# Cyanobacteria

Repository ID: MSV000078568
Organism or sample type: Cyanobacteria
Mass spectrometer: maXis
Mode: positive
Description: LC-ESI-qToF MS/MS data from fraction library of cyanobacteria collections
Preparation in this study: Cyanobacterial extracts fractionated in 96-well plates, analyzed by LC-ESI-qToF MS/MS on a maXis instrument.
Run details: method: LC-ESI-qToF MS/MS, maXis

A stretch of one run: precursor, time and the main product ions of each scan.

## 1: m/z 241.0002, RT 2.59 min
HIGH (over 50%): 162.972 | MID (15 to 50%): 180.983 | LOW (up to 15%): 51.937 101.898 110.977 129.054 133.084 146.007 163.008 163.974 164.925 164.971 177.168 184.029 185.927 199.000 200.001 203.115 205.077 220.975 229.039 239.171

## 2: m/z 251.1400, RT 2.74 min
HIGH (over 50%): 161.092 162.972 213.046 249.114 | MID (15 to 50%): 140.153 146.027 159.008 162.031 163.037 170.921 174.049 191.081 196.931 200.947 207.080 207.109 210.070 212.112 233.078 234.942 235.947 249.072

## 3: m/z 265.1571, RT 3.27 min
HIGH (over 50%): 263.120 | MID (15 to 50%): 119.089 125.058 131.081 133.005 137.038 137.888 138.970 188.061 194.028 206.013 207.080 207.128 211.066 213.117 219.098 231.107 235.063 236.904 237.088 245.156 263.153

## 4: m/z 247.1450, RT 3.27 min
HIGH (over 50%): 204.105 | MID (15 to 50%): 203.105 | LOW (up to 15%): 105.067 121.071 137.062 151.065 153.063 154.030 155.064 165.129 168.913 177.052 180.985 189.126 193.809 195.912 207.083 211.144 216.966 222.119 222.955 232.091

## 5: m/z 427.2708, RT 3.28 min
HIGH (over 50%): 247.129 | MID (15 to 50%): 203.101 248.131 | LOW (up to 15%): 140.054 168.115 169.048 193.081 204.103 206.090 221.116 231.094 246.115 265.146 295.129 307.107 334.083 334.859 341.874 350.089 368.163 377.197 396.441

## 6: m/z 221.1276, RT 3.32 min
HIGH (over 50%): 203.105 | MID (15 to 50%): 181.121 | LOW (up to 15%): 106.071 111.042 135.118 139.075 140.115 140.967 161.128 162.097 162.971 173.067 177.131 178.947 182.079 188.093 198.952 200.088 204.104 208.084 211.029 219.136

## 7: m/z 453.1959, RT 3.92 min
HIGH (over 50%): 150.064 199.031 233.090 237.069 237.112 251.140 273.138 286.032 314.204 317.171 333.661 342.128 362.374 364.886 372.911 373.194 375.175 390.906 391.160 394.225 413.270 434.275

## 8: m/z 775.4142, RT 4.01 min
HIGH (over 50%): 437.191 | MID (15 to 50%): 438.194 453.177 | LOW (up to 15%): 107.084 123.112 125.098 274.150 345.153 346.171 361.162 361.203 373.183 437.254 437.291 439.199 455.242 479.264 571.833 583.818 604.354 732.041 770.882

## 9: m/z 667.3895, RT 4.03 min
HIGH (over 50%): 345.166 | MID (15 to 50%): 345.211 346.167 437.198 | LOW (up to 15%): 111.082 230.118 311.851 314.694 329.171 342.172 391.096 417.166 431.169 443.960 469.062 470.986 520.192 521.782 547.787 548.244 572.109 587.244

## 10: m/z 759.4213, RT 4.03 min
HIGH (over 50%): 437.191 | MID (15 to 50%): 438.195 | LOW (up to 15%): 199.778 209.110 243.064 256.218 303.125 310.085 345.159 349.184 437.269 437.354 439.196 446.387 454.155 454.226 551.296 571.756 635.223 681.191 686.260 741.322

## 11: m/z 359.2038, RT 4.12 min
HIGH (over 50%): 150.099 191.106 221.111 279.197 357.169 357.200 | MID (15 to 50%): 111.080 116.870 158.960 162.982 165.082 174.108 177.052 216.898 222.110 246.903 259.969 261.911 282.184 284.832 288.923 306.915

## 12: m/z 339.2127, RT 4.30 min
HIGH (over 50%): 262.147 337.118 | MID (15 to 50%): 127.108 139.118 145.097 164.937 190.124 195.027 215.029 249.131 251.089 252.055 257.089 257.114 274.015 290.965 296.914 297.146 299.925 308.049 322.199 331.215

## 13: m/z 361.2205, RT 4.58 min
HIGH (over 50%): 220.143 282.127 300.892 359.186 359.235 | MID (15 to 50%): 114.905 127.105 135.076 149.094 154.950 165.149 176.898 191.072 206.036 246.074 280.904 281.188 282.863 290.903 295.197 304.169 314.129

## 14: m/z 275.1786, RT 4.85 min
HIGH (over 50%): 89.090 162.968 170.014 173.093 190.946 191.138 195.064 195.100 197.020 214.959 216.941 233.184 234.953 238.912 250.012 273.113 273.140 | MID (15 to 50%): 91.056 185.141 226.051 230.883 232.923

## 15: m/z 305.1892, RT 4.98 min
HIGH (over 50%): 125.098 167.027 198.913 280.135 286.186 303.144 | MID (15 to 50%): 135.056 139.026 139.115 161.130 181.012 189.047 191.100 193.084 213.124 219.144 225.070 232.850 235.115 261.052 274.239 278.116

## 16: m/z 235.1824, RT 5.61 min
HIGH (over 50%): 122.054 179.104 184.994 189.048 197.019 | MID (15 to 50%): 74.994 92.909 137.963 138.965 155.923 169.025 175.138 181.090 182.117 195.086 200.074 206.065 215.140 216.980 217.189 219.946 220.017

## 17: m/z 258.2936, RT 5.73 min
HIGH (over 50%): 99.925 127.072 135.079 146.069 162.975 180.073 182.929 207.031 214.920 230.988 234.939 239.167 252.814 | MID (15 to 50%): 178.086 180.988 193.081 195.123 198.111 215.134 238.109 247.134 256.266

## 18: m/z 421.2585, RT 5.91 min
HIGH (over 50%): 128.149 151.107 211.043 217.127 218.924 229.041 263.131 321.072 327.902 338.881 348.866 400.183 | MID (15 to 50%): 135.054 157.103 229.070 293.142 323.860 361.113 369.999 381.252 411.164 419.345

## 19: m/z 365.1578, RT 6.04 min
HIGH (over 50%): 103.055 152.001 286.309 297.190 363.182 363.248 | MID (15 to 50%): 119.082 123.112 146.116 158.115 158.960 168.932 192.247 194.897 222.160 234.792 257.192 277.147 278.150 298.098 315.921 336.176

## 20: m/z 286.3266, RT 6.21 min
HIGH (over 50%): 220.932 222.899 284.291 | MID (15 to 50%): 117.096 130.072 137.090 143.033 175.153 184.057 191.141 203.141 215.106 219.000 220.070 231.207 237.076 241.194 255.042 255.064 262.061 283.102 284.225

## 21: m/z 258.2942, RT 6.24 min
HIGH (over 50%): 73.877 174.064 178.988 205.077 209.102 212.756 229.081 238.202 256.296 | MID (15 to 50%): 53.979 159.121 173.132 177.127 185.117 195.904 198.930 201.002 201.101 207.173 213.154 227.094 237.048

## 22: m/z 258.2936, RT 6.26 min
HIGH (over 50%): 145.099 206.908 216.931 239.178 256.263 256.299 | MID (15 to 50%): 57.071 102.142 107.966 112.116 122.054 123.115 143.080 156.065 172.063 198.134 205.930 214.146 215.181 233.157 236.111 243.000

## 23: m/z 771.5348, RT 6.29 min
HIGH (over 50%): 181.119 221.122 226.944 268.952 289.151 323.161 325.078 409.159 427.198 439.266 447.233 518.246 566.879 593.249 600.738 623.866 680.760 683.739 767.356 768.382 768.417 769.368

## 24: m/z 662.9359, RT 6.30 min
HIGH (over 50%): 362.912 | MID (15 to 50%): 363.913 364.911 365.910 | LOW (up to 15%): 173.125 177.110 214.957 228.905 244.055 277.217 285.180 327.350 361.881 366.907 380.934 382.916 383.918 390.912 392.913 439.250 527.257 573.757

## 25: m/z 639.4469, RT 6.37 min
HIGH (over 50%): 130.038 157.026 197.135 201.050 219.138 301.141 309.099 312.197 319.192 336.121 359.308 364.233 387.422 392.871 411.976 470.802 514.264 516.840 551.289 553.286 560.756 580.741

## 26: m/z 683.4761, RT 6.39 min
HIGH (over 50%): 125.844 168.105 301.139 302.151 | MID (15 to 50%): 111.124 123.119 146.070 158.963 203.127 241.120 242.089 288.888 311.936 355.035 409.244 424.879 437.293 542.264 589.901 630.339 680.415 681.890

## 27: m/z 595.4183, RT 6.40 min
HIGH (over 50%): 152.041 227.118 233.969 246.063 254.908 283.169 297.326 301.146 302.147 314.183 317.110 319.115 319.160 321.137 343.090 365.188 370.402 382.930 456.837 471.269 490.077 509.259

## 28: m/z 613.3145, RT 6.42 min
HIGH (over 50%): 335.123 | MID (15 to 50%): 301.139 336.127 | LOW (up to 15%): 302.140 337.131 471.229

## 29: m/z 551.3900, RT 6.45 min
HIGH (over 50%): 301.139 | MID (15 to 50%): 141.054 177.967 179.097 181.079 189.168 200.105 221.109 271.150 275.130 303.143 314.885 323.133 330.365 372.181 381.819 418.009 441.079 462.233 474.922 488.851 511.941

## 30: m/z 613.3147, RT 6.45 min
HIGH (over 50%): 335.122 | MID (15 to 50%): 301.138 336.129 | LOW (up to 15%): 173.083 189.086 193.120 222.106 302.136 309.203 333.174 353.124 363.099 397.158 413.160 414.662 490.979 501.051 505.248 535.153 563.406 606.745 611.357

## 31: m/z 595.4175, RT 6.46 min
HIGH (over 50%): 317.115 | MID (15 to 50%): 318.121 | LOW (up to 15%): 142.059 159.118 193.128 195.145 200.106 243.115 256.105 273.184 301.137 302.144 315.186 317.207 319.109 352.866 360.879 363.937 364.902 424.833 509.276 546.551

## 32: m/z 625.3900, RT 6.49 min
HIGH (over 50%): 301.140 302.142 | MID (15 to 50%): 347.195 348.202 | LOW (up to 15%): 95.046 125.090 219.103 263.135 264.088 270.980 282.871 284.074 288.188 303.148 306.118 307.132 325.227 327.838 329.881 347.139 349.201 424.894

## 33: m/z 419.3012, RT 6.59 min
HIGH (over 50%): 90.974 127.153 133.099 147.072 149.022 162.100 165.134 189.162 203.144 210.107 241.089 255.073 259.113 263.173 269.086 295.190 303.854 315.076 319.978 341.186 348.155 352.851

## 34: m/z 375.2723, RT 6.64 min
HIGH (over 50%): 301.139 373.226 | MID (15 to 50%): 111.122 162.942 204.954 207.139 209.081 216.262 233.153 254.079 273.024 278.900 286.099 288.928 301.036 311.665 319.162 335.879 336.211 338.166 353.164 373.173

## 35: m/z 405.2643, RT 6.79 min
HIGH (over 50%): 295.174 362.914 364.907 | MID (15 to 50%): 158.968 220.936 231.908 278.130 285.185 292.895 297.119 299.109 299.189 310.114 320.163 326.674 340.929 369.035 370.210 382.166 383.917 394.672 403.233

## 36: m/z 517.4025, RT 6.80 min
HIGH (over 50%): 122.061 196.236 213.087 221.120 237.107 238.918 242.966 251.860 261.056 279.180 301.139 326.905 342.832 346.842 364.925 382.859 387.845 406.241 420.838 422.821 448.287 475.982

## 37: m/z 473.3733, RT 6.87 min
HIGH (over 50%): 214.134 241.085 336.934 471.256 | MID (15 to 50%): 74.939 139.036 174.019 191.141 215.046 242.919 332.884 368.171 371.152 372.219 380.152 392.854 408.162 414.236 437.204 453.116 458.266 471.295

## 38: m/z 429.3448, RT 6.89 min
HIGH (over 50%): 119.079 120.885 135.058 136.052 181.116 191.097 191.893 195.061 201.026 213.139 226.749 237.108 253.128 260.046 263.114 315.181 328.908 328.944 335.201 370.332 391.234 412.189

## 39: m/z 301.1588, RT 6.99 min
HIGH (over 50%): 109.098 133.092 137.094 173.133 191.141 192.149 203.111 216.918 218.908 249.930 259.072 259.941 261.184 280.925 299.140 | MID (15 to 50%): 141.090 173.020 201.163 217.151 221.155 263.125 269.109

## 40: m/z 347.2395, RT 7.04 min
HIGH (over 50%): 221.112 301.175 345.202 | MID (15 to 50%): 121.025 173.093 209.115 220.139 222.124 260.173 261.143 329.207 345.231 | LOW (up to 15%): 180.112 221.741 230.925 240.171 257.152 261.168 273.179 302.180 302.892 303.173

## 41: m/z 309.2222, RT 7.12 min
HIGH (over 50%): 275.199 | MID (15 to 50%): 105.069 107.086 111.036 133.101 147.114 159.118 165.130 175.146 191.142 203.140 221.148 228.147 257.188 276.204 283.133 289.210 307.226 | LOW (up to 15%): 205.197 237.119 277.226 289.176

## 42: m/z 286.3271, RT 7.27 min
HIGH (over 50%): 284.328 | MID (15 to 50%): 143.963 185.136 201.090 220.935 224.036 224.111 245.904 268.302 269.309 278.871 284.290 | LOW (up to 15%): 82.949 114.136 115.033 135.056 143.024 158.973 233.097 267.128 276.136 283.099

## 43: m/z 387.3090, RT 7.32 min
HIGH (over 50%): 189.025 272.919 385.189 385.282 | MID (15 to 50%): 101.080 107.045 174.134 187.131 198.111 229.171 232.094 236.040 245.120 250.103 253.895 259.136 305.274 322.081 338.360 353.191 362.176 362.904

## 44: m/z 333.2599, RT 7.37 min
HIGH (over 50%): 135.049 240.925 264.978 266.188 269.066 276.241 278.123 291.057 293.200 315.186 331.211 331.327 | MID (15 to 50%): 172.949 189.031 206.888 220.934 224.128 274.141 295.136 296.214 303.032 320.901

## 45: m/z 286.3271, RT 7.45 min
HIGH (over 50%): 191.141 284.331 | MID (15 to 50%): 124.992 141.038 141.071 163.113 165.133 173.157 186.077 199.105 200.929 212.997 220.934 231.136 233.148 244.940 256.003 257.192 260.924 267.260 268.298 284.294

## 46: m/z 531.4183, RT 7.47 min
HIGH (over 50%): 132.980 135.055 226.960 247.123 249.177 288.926 302.165 303.803 349.224 353.223 370.832 380.418 393.093 398.101 399.007 407.348 439.787 443.053 455.269 461.961 462.325 489.422

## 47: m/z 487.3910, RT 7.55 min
HIGH (over 50%): 139.071 153.056 173.130 221.113 223.107 277.145 283.135 294.155 307.126 323.709 339.193 354.895 357.145 372.189 391.215 416.838 438.738 453.320 467.293 482.898 485.118 485.286

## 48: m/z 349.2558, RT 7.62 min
HIGH (over 50%): 261.144 | MID (15 to 50%): 175.108 209.113 262.150 308.262 331.226 347.217 | LOW (up to 15%): 188.181 192.109 193.109 221.112 233.150 260.138 282.904 295.902 302.892 305.940 306.229 309.169 332.231 347.150 347.249

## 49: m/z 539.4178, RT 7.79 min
HIGH (over 50%): 281.187 | MID (15 to 50%): 282.191 | LOW (up to 15%): 175.069 177.222 213.212 223.962 228.952 247.141 249.981 260.022 279.227 280.239 281.978 283.135 289.142 299.195 301.096 360.891 386.952 425.190 459.854 498.498

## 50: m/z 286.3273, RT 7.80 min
HIGH (over 50%): 220.934 284.295 | MID (15 to 50%): 110.977 123.110 125.131 131.091 141.160 159.113 171.120 175.150 191.046 199.138 203.181 220.106 224.128 244.109 247.999 254.927 265.264 265.916 268.301 284.325

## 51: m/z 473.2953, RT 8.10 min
HIGH (over 50%): 293.147 | MID (15 to 50%): 135.167 165.127 205.116 238.122 243.133 265.122 292.136 294.156 295.156 311.161 332.234 334.149 363.898 450.168 452.227 471.289 471.329 | LOW (up to 15%): 94.109 146.067 159.963 423.844

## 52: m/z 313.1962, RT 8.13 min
HIGH (over 50%): 55.021 93.910 123.119 125.070 139.116 147.121 148.117 149.129 151.146 155.079 159.965 178.081 192.114 201.050 223.250 233.166 236.026 251.248 264.233 268.926 284.100 308.224

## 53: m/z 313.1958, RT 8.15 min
HIGH (over 50%): 101.058 123.116 133.101 137.132 159.121 170.062 176.153 183.102 193.170 200.094 201.090 203.110 205.159 230.155 232.164 233.151 238.159 239.165 245.099 287.105 311.220 311.256

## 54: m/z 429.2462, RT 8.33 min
HIGH (over 50%): 226.952 | MID (15 to 50%): 135.079 147.075 158.967 166.131 186.927 212.141 230.124 245.027 271.209 283.882 291.141 292.134 297.177 325.183 342.879 344.917 349.118 358.199 376.181 383.961 427.246

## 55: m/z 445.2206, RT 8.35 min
HIGH (over 50%): 95.084 133.060 157.098 165.094 191.808 203.144 211.107 226.950 298.892 329.230 352.063 353.132 360.214 368.286 388.924 390.043 398.239 405.252 412.994 436.893 442.239 443.329

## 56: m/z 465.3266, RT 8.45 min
HIGH (over 50%): 129.120 229.967 238.100 259.909 260.815 266.142 276.168 328.190 337.677 351.193 379.195 398.187 419.981 442.247 448.341 463.278 463.290 463.535 | MID (15 to 50%): 354.700 383.143 397.059 457.712

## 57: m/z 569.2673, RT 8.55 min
HIGH (over 50%): 313.273 | MID (15 to 50%): 158.962 181.127 187.153 219.106 226.947 271.199 277.138 284.967 296.132 308.140 309.130 314.276 329.924 362.925 363.933 430.907 489.490 531.054 545.266 551.490 567.329

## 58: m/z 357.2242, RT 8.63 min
HIGH (over 50%): 288.919 355.281 | MID (15 to 50%): 150.129 158.852 172.881 173.880 217.109 220.933 222.932 230.106 241.194 243.006 246.106 270.832 277.141 281.105 300.753 301.188 323.022 325.671 342.014 354.318

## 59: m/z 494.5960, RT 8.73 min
HIGH (over 50%): 226.951 288.922 | MID (15 to 50%): 90.970 122.054 177.107 191.136 204.186 220.928 234.024 309.130 323.172 346.160 356.906 363.883 369.245 385.750 409.833 411.184 430.273 435.238 446.812 492.400

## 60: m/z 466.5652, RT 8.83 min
HIGH (over 50%): 170.924 231.170 235.119 291.237 463.271 464.287 464.916 | MID (15 to 50%): 99.026 201.171 205.086 211.139 243.133 288.925 307.121 307.868 327.956 330.912 332.957 353.955 386.165 398.886 464.333
